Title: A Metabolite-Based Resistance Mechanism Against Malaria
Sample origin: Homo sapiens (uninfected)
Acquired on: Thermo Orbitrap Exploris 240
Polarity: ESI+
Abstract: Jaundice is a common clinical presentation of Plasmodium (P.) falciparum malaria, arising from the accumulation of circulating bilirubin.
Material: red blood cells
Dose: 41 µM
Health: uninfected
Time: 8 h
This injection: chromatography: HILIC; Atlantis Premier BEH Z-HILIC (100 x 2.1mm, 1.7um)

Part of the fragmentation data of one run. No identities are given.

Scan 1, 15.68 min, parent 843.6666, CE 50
736.394 86
784.022 100

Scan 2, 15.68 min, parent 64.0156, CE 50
40.007 74
40.441 93
51.611 90
55.331 100

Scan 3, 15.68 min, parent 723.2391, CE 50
723.381 90
746.793 90
2337.592 100

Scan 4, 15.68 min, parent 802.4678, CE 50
84.081 97
86.096 75
92.926 31
110.071 100
129.102 45
132.013 32
317.770 31
331.774 35
332.902 30
340.322 34
361.978 31

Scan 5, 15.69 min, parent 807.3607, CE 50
110.071 100
129.103 51
685.828 43
706.406 48

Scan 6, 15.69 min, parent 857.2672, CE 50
558.506 100

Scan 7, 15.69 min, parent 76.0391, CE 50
46.616 52
58.598 45
59.033 49
69.750 47
72.001 52
76.039 100

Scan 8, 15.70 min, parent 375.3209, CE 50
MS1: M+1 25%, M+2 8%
65.747 91
140.645 76
228.427 100
285.471 80

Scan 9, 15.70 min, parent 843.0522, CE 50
616.347 100

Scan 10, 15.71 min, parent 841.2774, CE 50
654.357 100
656.362 58
722.169 52
767.442 59
772.436 59

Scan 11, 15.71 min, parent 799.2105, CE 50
690.190 68
784.903 100

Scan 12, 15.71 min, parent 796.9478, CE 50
533.026 96
637.335 100

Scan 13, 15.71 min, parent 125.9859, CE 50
49.950 27
76.886 32
80.049 35
84.959 48
108.045 100

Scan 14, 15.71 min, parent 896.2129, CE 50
400.737 80
417.785 78
435.167 100
450.848 97
454.478 81
465.543 91
469.882 92
477.788 80
478.216 72
498.454 70
522.430 79
537.850 93
560.990 77
625.309 85
691.754 79
835.268 90
848.759 86
867.461 82

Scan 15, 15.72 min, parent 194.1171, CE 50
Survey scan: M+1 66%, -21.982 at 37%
58.065 35
107.049 25
135.044 100
194.117 49

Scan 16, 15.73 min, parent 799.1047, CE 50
796.375 100

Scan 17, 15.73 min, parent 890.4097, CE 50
614.985 65
654.350 100
767.441 100
768.417 59
772.420 68
788.205 84

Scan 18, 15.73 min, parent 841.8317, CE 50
527.005 80
654.359 100
768.458 82

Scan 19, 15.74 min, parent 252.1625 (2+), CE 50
56.049 10
58.065 11
59.766 5
60.081 9
67.054 8
82.066 6
84.044 10
84.081 100
85.065 8
100.075 27
117.102 35
127.086 8
129.102 10
133.615 10
139.873 4
169.097 12
183.149 9
211.893 4
228.172 9
252.163 8
331.730 5
375.225 17

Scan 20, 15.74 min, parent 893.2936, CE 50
654.356 100

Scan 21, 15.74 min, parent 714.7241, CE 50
864.511 92
1030.214 100

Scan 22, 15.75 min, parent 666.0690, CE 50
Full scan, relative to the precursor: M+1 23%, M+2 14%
79.201 78
94.155 81
108.612 76
148.421 97
228.419 92
241.220 81
281.342 83
591.208 100

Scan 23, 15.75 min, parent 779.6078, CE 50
661.920 98
725.930 100

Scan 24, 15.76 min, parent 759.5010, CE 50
655.051 100

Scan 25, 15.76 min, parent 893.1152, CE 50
643.298 85
654.364 100

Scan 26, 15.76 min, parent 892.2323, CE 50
110.071 100
120.081 18
129.102 24
136.087 11

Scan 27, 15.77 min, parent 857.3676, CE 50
541.309 46
682.633 57
725.931 100
726.432 70
789.986 76
790.473 86
854.007 77
854.263 48

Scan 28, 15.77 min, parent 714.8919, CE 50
426.619 80
427.220 89
479.326 93
511.848 83
526.501 96
527.526 92
577.809 92
617.130 87
633.961 80
661.284 100
670.324 95
710.638 88
712.595 80

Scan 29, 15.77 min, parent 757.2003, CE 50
827.674 80
1957.988 83
5370.150 100

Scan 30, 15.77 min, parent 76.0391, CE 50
41.522 51
44.792 49
47.106 56
67.292 72
76.039 100

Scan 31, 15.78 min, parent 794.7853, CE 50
86.096 100
117.110 74
121.173 71
247.346 78
460.811 83

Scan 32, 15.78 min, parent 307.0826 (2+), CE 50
71.497 7
76.022 10
76.039 8
83.060 8
83.583 7
84.044 100
85.289 7
89.233 8
130.050 31
177.032 10
177.108 8
185.039 10
228.432 12
231.043 15

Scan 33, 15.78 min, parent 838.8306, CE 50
123.148 76
127.818 69
150.477 100

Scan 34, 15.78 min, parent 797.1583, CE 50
772.438 100

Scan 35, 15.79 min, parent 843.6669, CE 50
466.085 95
580.062 100
645.394 99

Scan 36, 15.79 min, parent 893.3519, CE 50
654.340 100

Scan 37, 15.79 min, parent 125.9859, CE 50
44.950 36
98.948 37
108.044 100

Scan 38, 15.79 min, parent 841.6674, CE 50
621.338 76
654.369 100
655.341 74
767.438 99
777.800 70
838.967 99

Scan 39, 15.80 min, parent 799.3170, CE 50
401.867 61
767.434 100

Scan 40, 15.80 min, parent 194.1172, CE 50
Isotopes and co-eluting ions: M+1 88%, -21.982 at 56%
58.065 30
107.049 24
135.044 100
194.116 60
